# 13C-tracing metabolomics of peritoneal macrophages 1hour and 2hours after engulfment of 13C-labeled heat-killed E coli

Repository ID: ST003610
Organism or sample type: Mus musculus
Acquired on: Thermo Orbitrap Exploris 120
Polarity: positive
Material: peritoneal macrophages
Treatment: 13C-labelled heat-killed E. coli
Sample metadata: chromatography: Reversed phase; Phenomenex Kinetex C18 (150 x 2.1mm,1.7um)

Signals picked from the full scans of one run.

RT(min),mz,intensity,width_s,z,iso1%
0.03,119.536,7.1e4,15,-,-
0.03,87.004,2.8e5,23,-,-
0.03,118.528,2.5e5,6,-,-
0.04,172.956,2.1e5,16,-,-
0.06,184.986,2.3e5,3,-,-
0.07,98.014,2.7e5,4,-,-
0.08,141.114,2.6e5,5,-,-
0.08,89.008,1.7e5,22,-,-
0.12,109.522,7.0e4,21,-,-
0.12,81.521,9.6e5,2,-,-
0.13,101.011,4.6e4,4,-,-
0.15,111.522,1.4e5,31,-,-
0.15,118.528,1.6e5,5,-,-
0.16,90.507,4.7e5,4,-,-
0.16,112.520,6.0e4,10,-,-
0.16,100.510,9.3e5,9,-,-
0.16,161.970,7.9e4,29,-,-
0.17,119.086,2.0e5,13,-,-
0.18,90.507,4.9e5,2,-,-
0.20,158.986,5.4e4,29,-,-
0.20,174.957,4.8e4,27,-,-
0.20,101.509,1.4e5,29,-,-
0.20,139.988,5.0e4,31,-,-
0.21,112.018,6.1e5,5,-,-
0.21,101.012,6.0e4,6,-,-
0.21,176.972,4.4e5,3,-,-
0.22,118.086,1.7e5,7,-,-
0.23,112.018,6.0e5,3,-,-
0.23,78.999,5.9e4,19,-,-
0.23,99.531,3.3e5,20,-,-
0.23,149.956,8.7e4,24,-,-
0.24,148.977,2.2e5,9,-,-
0.26,91.505,1.9e5,31,-,-
0.26,100.510,9.2e5,12,-,-
0.27,100.014,1.6e5,29,-,-
0.27,113.017,9.1e4,31,-,-
0.27,184.986,3.9e5,30,1,6
0.28,202.078,7.8e5,9,-,-
0.28,148.977,2.2e5,2,-,-
0.29,275.889,5.1e4,23,-,-
0.30,101.012,6.7e4,4,-,-
0.30,90.507,5.4e5,7,-,-
0.31,118.086,1.7e5,8,-,-
0.32,81.521,9.4e5,4,-,-
0.32,141.114,3.0e5,26,-,-
0.32,115.964,1.6e5,31,-,-
0.32,159.965,8.8e4,23,-,-
0.32,140.996,7.0e4,31,-,-
0.33,112.520,5.3e4,6,-,-
0.34,112.018,5.7e5,6,-,-
0.35,176.972,5.4e5,9,-,-
0.35,101.011,4.7e4,7,-,-
0.37,186.956,7.5e5,3,-,-
0.37,102.034,5.1e5,9,-,-
0.38,148.977,2.4e5,2,-,-
0.39,182.985,7.1e5,3,-,-
0.39,110.020,9.1e5,4,-,-
0.39,171.993,3.7e5,26,-,-
0.39,83.038,7.5e4,4,-,-
0.40,119.528,9.5e4,29,-,-
0.40,282.910,5.3e4,23,-,-
0.41,81.521,9.0e5,10,-,-
0.41,90.507,4.3e5,2,-,-
0.41,108.518,9.8e4,28,-,-
0.42,186.956,7.8e5,3,-,-
0.42,119.086,2.1e5,14,-,-
0.44,113.964,6.1e5,3,-,-
0.44,101.012,5.2e4,6,-,-
0.44,169.977,1.1e5,26,-,-
0.44,112.520,5.3e4,5,-,-
0.44,254.949,5.2e4,24,-,-
0.45,182.985,7.1e5,7,-,-
0.45,102.034,5.1e5,3,-,-
0.46,199.988,3.2e5,26,-,-
0.46,148.977,2.7e5,11,-,-
0.46,100.510,8.3e5,6,-,-
0.46,201.008,3.2e5,27,-,-
0.47,202.078,7.7e5,7,-,-
0.47,90.507,4.4e5,7,-,-
0.47,303.884,8.3e4,24,-,-
0.47,146.961,6.1e4,25,-,-
0.48,83.038,5.5e4,7,-,-
0.49,110.020,9.1e5,2,-,-
0.49,204.967,1.2e5,26,-,-
0.49,184.961,5.0e4,25,-,-
0.50,176.972,5.8e5,9,-,-
0.50,219.019,5.4e4,24,-,-
0.50,112.018,4.6e5,3,-,-
0.50,128.951,2.1e5,26,-,-
0.51,110.020,9.1e5,4,-,-
0.51,186.956,8.1e5,7,-,-
0.51,155.003,6.6e4,26,-,-
0.52,113.964,5.7e5,5,-,-
0.52,156.966,1.5e5,26,-,-
0.52,236.939,7.8e4,23,-,-
0.53,112.018,5.2e5,3,-,-
0.53,112.520,4.7e4,2,-,-
0.53,73.532,6.2e5,1,-,-
0.54,99.531,8.9e5,1,-,-
0.54,110.542,4.2e5,1,-,-
0.54,74.031,8.5e4,1,-,-
0.54,79.519,5.8e4,1,-,-
0.54,142.590,1.0e5,2,-,-
0.54,138.108,5.1e4,2,-,-
0.55,82.022,8.4e5,2,-,-
0.55,111.550,5.6e5,2,-,-
0.55,74.032,4.3e5,2,-,-
0.55,99.034,3.7e5,2,-,-
0.55,74.531,3.6e5,2,-,-
0.55,94.547,2.9e5,2,-,-
0.55,130.967,2.6e5,26,-,-
0.55,83.517,2.0e5,2,-,-
0.55,90.028,1.9e5,2,-,-
0.55,232.928,1.5e5,2,-,-
0.55,214.918,1.3e5,2,-,-
0.55,100.042,1.3e5,2,-,-
0.55,243.922,1.1e5,2,-,-
0.55,266.938,1.0e5,2,-,-
0.55,97.534,9.4e4,2,-,-
0.55,72.028,9.1e4,2,-,-
0.55,244.947,7.9e4,2,-,-
0.55,94.521,7.8e4,2,-,-
0.55,152.111,7.3e4,2,-,-
0.55,159.962,6.4e4,24,-,-
0.55,186.044,5.7e4,1,-,-
0.55,127.003,5.3e4,1,-,-
0.55,103.552,4.9e4,2,-,-
0.55,112.520,4.9e4,2,-,-
0.55,341.942,4.8e4,2,-,-
0.55,67.510,4.7e4,2,-,-
0.55,110.542,9.6e5,1,-,-
0.55,186.956,8.0e5,2,-,-
0.55,110.009,6.3e5,2,1,10
0.55,123.040,6.1e5,2,1,16
0.55,111.039,5.9e5,2,-,-
0.55,95.044,5.9e5,2,-,-
0.55,94.546,5.3e5,2,-,-
0.55,97.992,5.2e5,2,-,-
0.55,102.553,4.4e5,2,-,-
0.55,84.960,3.9e5,2,-,-
0.55,235.000,3.8e5,2,-,-
0.55,239.967,3.5e5,2,-,-
0.55,255.944,3.4e5,2,-,-
0.55,152.036,3.0e5,2,-,-
0.55,91.543,2.8e5,2,-,-
0.55,257.977,2.5e5,2,-,-
0.55,141.114,2.4e5,4,-,-
0.55,169.046,2.1e5,2,-,-
0.55,91.524,2.0e5,2,-,-
0.55,103.561,1.9e5,2,-,-
0.55,70.514,1.8e5,2,-,-
0.55,104.542,1.8e5,2,-,-
0.55,74.033,1.7e5,2,-,-
0.55,79.520,1.7e5,2,-,-
0.55,156.593,1.6e5,2,-,-
0.55,104.031,1.5e5,2,-,-
0.55,162.007,1.4e5,2,-,-
0.55,100.025,1.4e5,2,-,-
0.55,242.000,1.3e5,2,-,-
0.55,141.051,1.3e5,2,-,-
0.55,253.011,1.2e5,2,-,-
0.55,71.529,1.2e5,2,-,-
0.55,271.916,1.1e5,2,-,-
0.55,82.014,1.1e5,1,-,-
0.55,250.960,9.7e4,2,-,-
0.55,111.043,9.5e4,2,-,-
0.55,211.984,8.7e4,2,-,-
0.55,260.924,8.7e4,2,-,-
0.55,265.016,7.7e4,1,-,-
0.55,273.955,7.4e4,2,-,-
0.55,216.951,7.3e4,2,-,-
0.55,325.965,6.8e4,1,-,-
0.55,166.114,6.6e4,2,-,-
0.55,119.547,6.5e4,2,-,-
0.55,95.546,6.4e4,2,-,-
0.55,101.528,6.2e4,2,-,-
0.55,237.908,6.0e4,1,-,-
0.55,112.051,5.9e4,2,-,-
0.55,184.028,5.9e4,2,-,-
0.55,103.032,5.7e4,1,-,-
0.55,171.006,5.1e4,2,-,-
0.55,248.901,5.1e4,1,-,-
0.55,88.525,4.7e4,1,-,-
0.55,250.939,4.6e4,1,-,-
0.56,182.985,5.9e5,2,-,-
0.56,112.087,4.1e5,2,-,-
0.56,108.140,2.0e5,2,-,-
0.56,185.023,1.8e5,2,-,-
0.56,100.033,1.7e5,2,-,-
0.56,139.018,1.5e5,2,-,-
0.56,225.911,1.1e5,2,-,-
0.56,146.030,1.1e5,2,-,-
0.56,72.009,9.4e4,1,-,-
0.56,81.014,7.4e4,2,-,-
0.56,323.931,7.4e4,2,-,-
0.56,103.123,7.3e4,2,-,-
0.56,94.544,7.0e4,2,-,-
0.56,86.097,6.5e4,2,-,-
0.56,147.516,5.6e4,1,-,-
0.56,348.981,4.7e4,1,-,-
0.56,108.537,4.6e4,2,-,-
0.56,117.576,6.5e5,1,-,-
0.56,234.145,6.4e5,1,1,8
0.56,102.536,5.8e5,2,-,-
0.56,68.576,3.6e5,2,-,-
0.56,258.145,3.2e5,1,-,-
0.56,138.089,2.7e5,1,-,-
0.56,108.571,2.0e5,1,-,-
0.56,261.156,1.5e5,1,-,-
0.56,66.068,1.1e5,1,-,-
0.56,114.103,6.9e4,2,-,-
0.56,120.555,6.9e4,1,-,-
0.56,100.029,6.6e4,2,-,-
0.56,103.051,6.0e4,2,-,-
0.56,102.970,5.4e4,2,-,-
0.56,114.972,4.9e4,23,-,-
0.56,92.541,4.8e4,2,-,-
0.57,218.150,7.9e5,1,1,10
0.57,102.571,6.6e5,1,-,-
0.57,131.129,6.6e5,2,1,9
0.57,262.151,6.3e5,1,1,8
0.57,116.071,5.7e5,1,-,-
0.57,129.576,5.6e5,1,-,-
0.57,124.584,4.3e5,1,-,-
0.57,248.160,3.7e5,2,-,-
0.57,232.140,3.5e5,1,-,-
0.57,115.579,3.0e5,1,-,-
0.57,206.119,2.9e5,1,-,-
0.57,131.579,2.8e5,1,-,-
0.57,135.143,2.5e5,2,-,-
0.57,213.098,2.3e5,1,-,-
0.57,275.171,2.2e5,2,-,-
0.57,119.120,1.6e5,2,-,-
0.57,138.581,1.5e5,1,-,-
0.57,134.139,1.4e5,2,-,-
0.57,270.120,1.4e5,1,-,-
0.57,122.574,1.0e5,1,-,-
0.57,272.135,9.9e4,1,-,-
0.57,129.102,9.2e4,1,-,-
0.57,267.630,8.0e4,1,-,-
0.57,286.151,7.5e4,1,-,-
0.57,122.547,7.0e4,2,-,-
0.57,244.129,6.6e4,1,-,-
0.57,149.953,6.2e4,2,-,-
0.57,138.114,8.5e5,1,-,-
0.57,246.156,3.4e5,2,-,-
0.57,276.167,3.2e5,1,-,-
0.57,257.124,3.1e5,1,-,-
0.57,115.087,2.9e5,1,-,-
0.57,163.084,2.9e5,1,-,-
0.57,276.156,2.8e5,1,-,-
0.57,188.176,2.7e5,2,-,-
0.57,136.106,2.6e5,1,-,-
0.57,121.088,2.3e5,1,-,-
0.57,325.161,2.3e5,1,-,-
0.57,123.582,2.2e5,1,-,-
0.57,163.108,1.7e5,1,-,-
0.57,152.130,1.7e5,1,-,-
0.57,122.058,1.6e5,1,-,-
0.57,143.579,1.5e5,2,-,-
0.57,284.135,1.4e5,1,-,-
0.57,289.162,1.3e5,2,-,-
0.57,231.065,1.3e5,1,-,-
0.57,244.166,1.2e5,2,-,-
0.57,298.097,1.2e5,1,-,-
0.57,161.128,1.2e5,2,-,-
0.57,114.061,1.1e5,2,-,-
0.57,138.587,1.1e5,1,-,-
0.57,129.582,9.8e4,1,-,-
0.57,69.045,7.1e4,2,-,-
0.57,120.104,7.1e4,1,-,-
0.57,230.125,5.5e4,1,-,-
0.57,115.566,5.0e4,1,-,-
0.57,255.109,4.9e4,1,-,-
0.57,162.097,5.2e5,2,-,-
0.57,152.947,3.4e5,1,-,-
0.57,181.139,1.9e5,3,-,-
0.57,170.092,1.0e5,3,-,-
0.57,170.958,9.9e4,2,-,-
0.57,245.186,9.0e4,2,-,-
0.57,240.132,8.6e4,2,-,-
0.57,226.116,8.3e4,2,-,-
0.57,304.161,8.3e4,2,-,-
0.57,193.974,6.4e4,3,-,-
0.58,191.077,9.5e5,1,-,-
0.58,220.935,9.5e5,1,-,-
0.58,177.061,7.4e5,1,-,-
0.58,169.095,6.2e5,2,-,-
0.58,356.910,6.1e5,1,-,-
0.58,424.897,6.0e5,1,-,-
0.58,327.052,5.2e5,1,-,-
0.58,492.884,4.1e5,2,-,-
0.58,560.872,3.4e5,1,-,-
0.58,272.944,3.3e5,1,-,-
0.58,259.064,2.9e5,2,-,-
0.58,155.079,2.8e5,2,-,-
0.58,531.014,2.8e5,1,-,-
0.58,463.026,2.7e5,1,-,-
0.58,197.097,2.7e5,1,-,-
0.58,395.039,2.6e5,1,-,-
0.58,245.048,2.5e5,1,-,-
0.58,182.078,2.4e5,2,-,-
0.58,449.011,2.2e5,1,-,-
0.58,333.072,2.1e5,1,-,-
0.58,304.895,2.0e5,2,-,-
0.58,408.919,1.9e5,2,-,-
0.58,340.932,1.9e5,2,-,-
0.58,381.023,1.7e5,2,-,-
0.58,204.957,1.6e5,1,-,-
0.58,476.907,1.6e5,1,-,-
0.58,253.910,1.5e5,2,-,-
0.58,184.079,1.3e5,2,-,-
0.58,372.882,1.3e5,1,-,-
0.58,612.882,1.1e5,1,-,-
0.58,160.096,1.1e5,2,-,-
0.58,306.895,9.3e4,1,-,-
0.58,225.915,8.4e4,2,-,-
0.58,442.870,6.4e4,1,-,-
0.58,219.083,4.7e5,2,-,-
0.58,313.036,4.0e5,2,-,-
0.58,197.101,3.4e5,2,-,-
0.58,628.859,2.9e5,2,-,-
0.58,200.041,2.8e5,1,-,-
0.58,178.059,2.8e5,2,-,-
0.58,516.998,2.4e5,1,-,-
0.58,599.002,2.3e5,1,-,-
0.58,696.847,2.2e5,1,1,37
0.58,764.834,2.1e5,1,1,27
0.58,665.862,1.9e5,1,-,-
0.58,666.989,1.9e5,1,-,-
0.58,584.986,1.9e5,1,-,-
0.58,355.058,1.7e5,1,-,-
0.58,652.973,1.6e5,1,-,-
0.58,287.070,1.6e5,1,-,-
0.58,832.822,1.6e5,1,-,-
0.58,440.870,1.5e5,2,-,-
0.58,699.855,1.5e5,1,-,-
0.58,491.033,1.5e5,1,-,-
0.58,733.849,1.5e5,1,-,-
0.58,336.016,1.4e5,1,-,-
0.58,318.053,1.4e5,1,-,-
0.58,508.858,1.3e5,1,-,-
0.58,900.809,1.2e5,1,-,-
0.58,734.977,1.2e5,1,-,-
0.58,423.045,1.2e5,1,-,-
0.58,720.961,1.1e5,1,-,-
0.58,206.061,1.1e5,2,-,-
0.58,684.926,1.1e5,1,-,-
0.58,835.831,1.1e5,1,-,-
0.58,616.939,1.0e5,1,-,-
0.58,469.047,1.0e5,2,-,-
0.58,802.964,9.9e4,1,-,-
0.58,268.028,9.0e4,1,-,-
0.58,644.833,8.9e4,1,-,-
0.58,471.991,8.7e4,1,-,-
0.58,801.836,8.7e4,1,-,-
0.58,275.891,8.3e4,2,-,-
0.58,522.015,8.2e4,1,-,-
0.58,680.869,8.1e4,1,-,-
0.58,788.948,7.7e4,1,-,-
0.58,748.857,7.5e4,1,-,-
0.58,176.116,7.4e4,2,-,-
0.58,401.059,7.4e4,1,-,-
0.58,179.090,7.2e4,2,-,-
0.58,870.952,7.1e4,1,-,-
0.58,250.065,6.8e4,1,-,-
0.58,281.904,6.1e4,2,-,-
0.59,600.883,9.3e5,1,-,-
0.59,202.078,8.9e5,7,-,-
0.59,642.863,8.9e5,1,-,-
0.59,846.825,8.5e5,1,-,-
0.59,922.800,8.1e5,1,-,-
0.59,880.819,7.2e5,1,-,-
0.59,872.832,6.9e5,1,-,-
0.59,752.831,6.8e5,1,-,-
0.59,106.951,6.4e5,1,-,-
0.59,914.813,5.7e5,1,-,-
0.59,974.814,5.5e5,1,-,-
0.59,684.844,5.4e5,1,-,-
0.59,608.869,5.2e5,1,-,-
0.59,820.819,5.0e5,1,-,-
0.59,940.820,4.1e5,1,-,-
0.59,948.807,4.1e5,1,-,-
0.59,703.366,3.9e5,1,-,-
0.59,462.862,3.9e5,1,-,-
0.59,70.542,3.8e5,1,-,-
0.59,635.378,3.7e5,1,-,-
0.59,669.372,3.4e5,1,-,-
0.59,265.112,3.3e5,2,-,-
0.59,78.096,3.3e5,1,-,-
0.59,745.346,3.3e5,1,2,66
0.59,711.352,3.2e5,1,-,-
0.59,737.359,3.0e5,1,-,-
0.59,888.806,3.0e5,1,-,-
0.59,771.353,2.9e5,1,-,-
0.59,956.793,2.9e5,1,-,-
0.59,530.849,2.8e5,1,-,-
0.59,666.824,2.7e5,1,-,-
0.59,813.334,2.7e5,1,2,81
0.59,734.812,2.6e5,1,-,-
